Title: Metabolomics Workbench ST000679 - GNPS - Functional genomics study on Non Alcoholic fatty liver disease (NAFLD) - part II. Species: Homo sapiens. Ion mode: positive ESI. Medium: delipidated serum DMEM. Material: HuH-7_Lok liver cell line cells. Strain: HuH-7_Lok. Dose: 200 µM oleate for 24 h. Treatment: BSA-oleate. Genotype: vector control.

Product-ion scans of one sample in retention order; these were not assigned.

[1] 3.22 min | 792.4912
(59.0621, 2) (184.0709, 9) (202.0793, 3) (313.2597, 5) (409.3123, 2) (486.3615, 22) (589.4775, 4) (589.5049, 2) (592.3544, 1) (597.4865, 2)
(615.4568, 1) (615.5013, 8) (633.5094, 5) (633.5233, 1) (633.5445, 3) (651.4965, 5) (651.5317, 6) (719.3930, 3) (732.4897, 2) (734.4928, 7)
(734.5521, 2) (738.4893, 10) (756.4618, 2) (756.4897, 3) (756.5236, 7) (756.5539, 2) (774.4960, 13) (774.5279, 25) (774.5586, 15) (774.5842, 7)
(792.4850, 100)

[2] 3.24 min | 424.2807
(237.1462, 7) (266.1518, 3) (323.2256, 100) (364.2488, 4) (383.2452, 15) (407.3156, 3) (424.2827, 17)

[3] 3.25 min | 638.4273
(59.0622, 11) (283.2005, 1) (339.2805, 1) (339.3069, 1) (365.3072, 1) (372.1232, 1) (469.1043, 1) (525.1511, 1) (526.1882, 2) (580.4002, 1)
(581.2260, 1) (581.2540, 1) (582.2477, 8) (603.5320, 3) (621.3109, 5) (621.3439, 1) (629.9792, 1) (636.4041, 1) (638.4230, 100)

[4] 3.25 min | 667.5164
(301.1468, 1) (309.2097, 14) (323.2248, 16) (341.2334, 1) (383.2499, 4) (607.3948, 1) (607.4979, 19) (649.4882, 1) (650.3517, 1) (665.3925, 1)
(667.5158, 100)

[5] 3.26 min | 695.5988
(59.0629, 15) (329.2381, 3) (350.3214, 4) (351.3078, 100) (580.5367, 17) (635.4987, 4) (693.1389, 3) (695.5992, 32)

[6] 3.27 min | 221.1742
(59.0640, 67) (100.9718, 44) (109.1138, 11) (121.0687, 36) (145.0683, 26) (151.1156, 100) (161.0982, 41) (179.0928, 44) (179.1060, 15) (203.1037, 46)
(221.1708, 73)

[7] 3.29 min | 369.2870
(81.0674, 2) (88.1081, 1) (88.1161, 1) (109.0998, 2) (133.0989, 2) (159.1176, 2) (209.0854, 6) (214.1526, 3) (268.1246, 3) (301.1454, 2)
(308.9982, 2) (324.3241, 41) (327.0777, 3) (351.2144, 2) (351.2660, 2) (351.2984, 2) (351.3110, 2) (369.2876, 100)

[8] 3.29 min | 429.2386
(59.0647, 6) (69.0678, 1) (133.0671, 1) (328.2197, 3) (341.0173, 1) (369.3134, 5) (383.3280, 2) (388.2326, 11) (394.2908, 3) (394.3202, 2)
(411.3648, 6) (412.3290, 2) (429.2408, 100)

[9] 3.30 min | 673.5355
(184.0681, 3) (227.1244, 6) (329.2419, 100) (330.2493, 4) (367.2819, 17) (367.2946, 3) (393.3066, 12) (394.3003, 16) (395.2903, 24) (400.2434, 7)
(532.3822, 10) (613.4934, 60) (631.4944, 8) (638.4647, 13)

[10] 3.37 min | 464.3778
(74.0981, 20) (88.1138, 4) (343.0254, 3) (423.3222, 100) (429.0870, 9) (429.0999, 2) (431.0789, 2) (447.1117, 7) (447.1281, 4) (464.3804, 49)

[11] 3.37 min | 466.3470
(59.0621, 31) (135.1187, 5) (147.0621, 3) (209.0248, 3) (324.2278, 2) (347.2785, 4) (384.2404, 5) (406.1220, 4) (406.2277, 12) (408.2914, 33)
(413.2856, 3) (425.3037, 13) (425.3264, 7) (425.3456, 14) (431.3126, 19) (449.3377, 7) (449.3834, 6) (466.3487, 100)

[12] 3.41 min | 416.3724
(69.0731, 1) (88.1137, 3) (89.1125, 1) (111.0433, 1) (117.0527, 1) (119.0845, 3) (120.0908, 2) (129.0545, 2) (137.1347, 1) (159.1167, 1)
(175.0156, 1) (229.2074, 1) (255.1943, 1) (265.2586, 1) (339.2773, 5) (339.2925, 4) (343.1293, 2) (353.3134, 2) (356.2502, 2) (356.2986, 2)
(363.3044, 1) (371.3222, 2) (380.2988, 4) (380.3185, 1) (381.3056, 18) (381.3334, 1) (381.3527, 1) (398.3182, 4) (398.3432, 5) (399.3152, 2)
(399.3278, 12) (399.3514, 5) (416.3670, 100)

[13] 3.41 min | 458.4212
(71.0885, 2) (88.0793, 2) (88.1132, 73) (121.0595, 2) (125.0218, 2) (133.0883, 3) (135.1158, 2) (153.0183, 3) (199.0942, 2) (291.2340, 7)
(310.9876, 4) (315.1888, 13) (327.2846, 4) (397.2996, 3) (398.2789, 13) (402.2043, 3) (423.3229, 8) (423.3433, 9) (423.3750, 7) (441.3208, 18)
(441.3443, 2) (458.4191, 100)

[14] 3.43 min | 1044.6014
(391.2831, 5) (408.2935, 18) (581.2473, 2) (637.3069, 100) (654.3328, 72) (1044.5997, 46)

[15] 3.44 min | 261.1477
(59.0632, 3) (97.0659, 4) (98.9741, 100) (99.9803, 39) (124.0268, 12) (140.0052, 30) (141.0046, 41) (141.0325, 9) (158.9994, 25) (159.0374, 14)
(160.0025, 32) (160.0420, 18) (201.0195, 15) (201.0610, 15) (220.1093, 21) (226.1410, 11)

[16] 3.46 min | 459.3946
(59.0634, 21) (69.0454, 8) (69.0582, 3) (88.1135, 12) (89.1166, 7) (121.0986, 2) (154.0257, 3) (181.1361, 3) (301.1414, 38) (301.2155, 3)
(316.1739, 2) (371.2051, 1) (399.2432, 1) (399.3180, 3) (401.3392, 8) (424.3671, 12) (442.3163, 2) (459.3965, 100)

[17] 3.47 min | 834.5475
(184.0745, 3) (301.2177, 1) (339.2917, 7) (393.2915, 1) (437.3312, 1) (462.2934, 1) (475.3405, 8) (477.3551, 1) (480.3135, 1) (493.3589, 1)
(515.3819, 1) (600.3715, 2) (616.3597, 3) (618.3829, 1) (634.3856, 1) (639.4979, 11) (657.5110, 4) (675.5178, 4) (742.5534, 1) (780.5093, 3)
(780.5467, 2) (798.5266, 11) (816.5471, 29) (834.5587, 100)

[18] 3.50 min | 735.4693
(163.1140, 4) (184.0721, 3) (185.0760, 2) (219.1741, 13) (262.1233, 1) (282.1169, 2) (388.1543, 3) (392.2923, 1) (413.2675, 1) (444.2103, 4)
(444.2242, 1) (457.3478, 2) (494.1910, 4) (494.2223, 2) (499.3011, 1) (550.2513, 6) (550.2683, 4) (576.4506, 2) (606.3118, 15) (606.3398, 7)
(662.3843, 3) (662.4037, 1) (675.2621, 1) (675.3732, 3) (717.4853, 1) (717.4958, 3) (733.0984, 1) (735.4758, 100)

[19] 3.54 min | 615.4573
(85.1007, 1) (89.0635, 3) (115.0711, 1) (117.0937, 2) (131.0647, 1) (133.0831, 4) (155.0947, 1) (177.1160, 4) (196.9717, 1) (221.1413, 1)
(265.1600, 1) (341.3370, 1) (385.3675, 2) (480.8004, 2) (480.8246, 1) (495.2370, 2) (555.3553, 4) (570.3732, 1) (571.3192, 2) (606.9390, 18)
(615.4510, 100)

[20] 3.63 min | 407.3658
(59.0637, 3) (84.0830, 2) (93.0694, 1) (95.0893, 2) (107.0894, 1) (129.0488, 1) (129.1002, 6) (149.0263, 3) (149.1321, 3) (150.0228, 4)
(163.1469, 1) (175.1454, 2) (203.1816, 5) (241.0502, 1) (257.2297, 3) (264.1275, 2) (309.2277, 4) (324.1945, 2) (365.2343, 2) (366.3285, 6)
(379.2428, 4) (389.3621, 13) (390.2766, 12) (407.3614, 100)

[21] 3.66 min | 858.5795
(184.0717, 6) (439.3374, 1) (445.2702, 1) (504.3444, 7) (655.4982, 1) (699.5136, 1) (699.5563, 1) (799.5197, 2) (800.5076, 1) (822.5282, 1)
(822.5674, 3) (840.5677, 13) (840.6141, 1) (858.5809, 100)

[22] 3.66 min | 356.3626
(59.0629, 44) (83.0863, 2) (88.1179, 7) (105.0672, 2) (161.0948, 18) (177.0857, 6) (183.1155, 2) (249.1902, 28) (253.1429, 11) (256.9704, 2)
(279.1333, 2) (280.1671, 6) (298.3111, 36) (338.3247, 11) (338.3481, 21) (339.2457, 17) (339.3243, 33) (356.3600, 100)

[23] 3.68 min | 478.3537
(88.0780, 3) (88.1120, 100) (419.2699, 3) (461.3367, 2)

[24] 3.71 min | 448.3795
(389.3440, 2) (407.3487, 100) (425.3579, 11)

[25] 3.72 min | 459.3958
(59.0619, 40) (121.0969, 1) (123.1155, 1) (135.1165, 2) (149.1300, 1) (173.1320, 1) (192.1824, 1) (202.1675, 1) (218.1908, 1) (230.1969, 1)
(231.1740, 1) (271.2384, 1) (301.1386, 3) (301.1582, 1) (401.3386, 8) (406.3564, 1) (423.3517, 2) (424.3684, 17) (441.3371, 2) (442.3388, 1)
(442.3830, 5) (459.3909, 100)

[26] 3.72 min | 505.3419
(59.0624, 42) (89.0621, 26) (104.9878, 6) (133.0831, 36) (149.0219, 10) (175.1031, 8) (177.1103, 25) (338.2195, 11) (362.2180, 24) (404.3507, 21)
(423.3352, 19) (488.2954, 5) (488.3609, 14) (488.3812, 9) (496.8680, 100) (496.8968, 5)

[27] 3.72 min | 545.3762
(59.0625, 2) (367.3491, 3) (485.3541, 3) (504.3169, 2) (545.3826, 100)

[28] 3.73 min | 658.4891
(133.0676, 2) (177.0910, 19) (401.3527, 1) (459.2547, 4) (495.3993, 1) (517.3976, 1) (641.4682, 1) (656.3994, 1) (658.4866, 100)

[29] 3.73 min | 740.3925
(88.1117, 10) (184.0730, 6) (219.1735, 3) (220.1693, 2) (350.3443, 2) (401.3210, 1) (402.3452, 3) (414.2619, 1) (414.2763, 1) (522.2681, 3)
(557.4815, 1) (581.4478, 1) (599.4648, 4) (681.4039, 2) (722.4543, 1) (723.4164, 2) (723.4562, 5) (723.5341, 3) (740.4017, 100)

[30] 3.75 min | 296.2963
(121.0280, 3) (149.0228, 100) (205.0862, 19) (279.1598, 22) (296.2950, 2)

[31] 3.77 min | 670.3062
(541.1570, 7) (597.2142, 21) (653.2756, 100) (670.3002, 11)

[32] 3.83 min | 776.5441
(184.0723, 12) (339.2888, 1) (496.3405, 1) (599.4859, 1) (617.5067, 4) (635.5038, 2) (740.5129, 1) (758.5276, 26) (776.5395, 100)

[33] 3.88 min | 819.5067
(184.0722, 10) (339.2905, 6) (340.2913, 4) (341.3026, 2) (429.2403, 55) (477.3570, 3) (478.3656, 3) (616.5040, 3) (619.3786, 4) (642.5156, 23)
(659.5101, 3) (660.5275, 27) (678.5298, 7) (740.5004, 3) (759.4683, 2) (765.5018, 4) (765.5298, 8) (765.5631, 2) (783.5347, 30) (801.5507, 100)
(802.5010, 3)

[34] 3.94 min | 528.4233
(59.0628, 1) (88.1148, 1) (109.1018, 1) (135.1241, 1) (138.0910, 2) (155.1072, 2) (177.1105, 2) (181.1226, 2) (209.1805, 2) (227.1277, 1)
(229.1444, 13) (250.1978, 2) (265.1471, 2) (309.2800, 2) (327.2923, 1) (339.2864, 25) (347.0675, 1) (377.2716, 6) (382.3553, 3) (487.3592, 1)
(493.3889, 41) (493.4371, 6) (510.2604, 2) (510.4183, 3) (510.4422, 2) (510.4948, 2) (511.2947, 3) (511.3402, 2) (511.3841, 4) (511.4017, 1)
(511.4791, 2) (519.8780, 1) (528.4257, 100)

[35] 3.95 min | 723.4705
(184.0720, 16) (203.1435, 3) (219.1741, 100) (432.2144, 3) (488.2765, 3) (582.4634, 3) (594.3154, 2) (650.3690, 4) (650.3943, 5) (663.4518, 4)
(706.4493, 39) (721.2803, 3)

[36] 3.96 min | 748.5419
(184.0722, 12) (341.0873, 1) (413.2723, 1) (589.4796, 4) (607.4871, 2) (712.5063, 1) (730.5344, 17) (748.5415, 100)

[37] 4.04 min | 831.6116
(184.0720, 7) (413.2657, 100) (441.3329, 23) (813.5369, 6)

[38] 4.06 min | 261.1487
(98.9749, 100) (99.9820, 21) (107.0725, 4) (124.1151, 9) (140.0008, 7) (141.0043, 14) (149.0233, 19) (149.0345, 28) (158.9983, 29) (159.0340, 22)
(159.9973, 19) (160.0363, 36) (200.0564, 16) (201.0333, 11) (226.1360, 12) (226.1796, 6)

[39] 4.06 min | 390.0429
(131.0587, 23) (149.0212, 100) (167.0340, 93) (279.1628, 40) (355.1847, 19) (355.2639, 57) (355.3071, 6) (372.3284, 69) (373.2153, 13) (373.3200, 26)

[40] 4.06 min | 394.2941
(57.0726, 4) (71.0865, 4) (72.0898, 3) (113.1317, 4) (114.1357, 2) (121.0272, 2) (149.0221, 69) (150.0258, 76) (151.0279, 100) (152.0308, 37)
(167.0336, 6) (168.0372, 11) (169.0387, 14) (170.0403, 6) (262.1458, 2) (263.1540, 3) (280.1630, 3) (281.1652, 10) (282.1663, 12) (377.3413, 2)
(394.2918, 99)
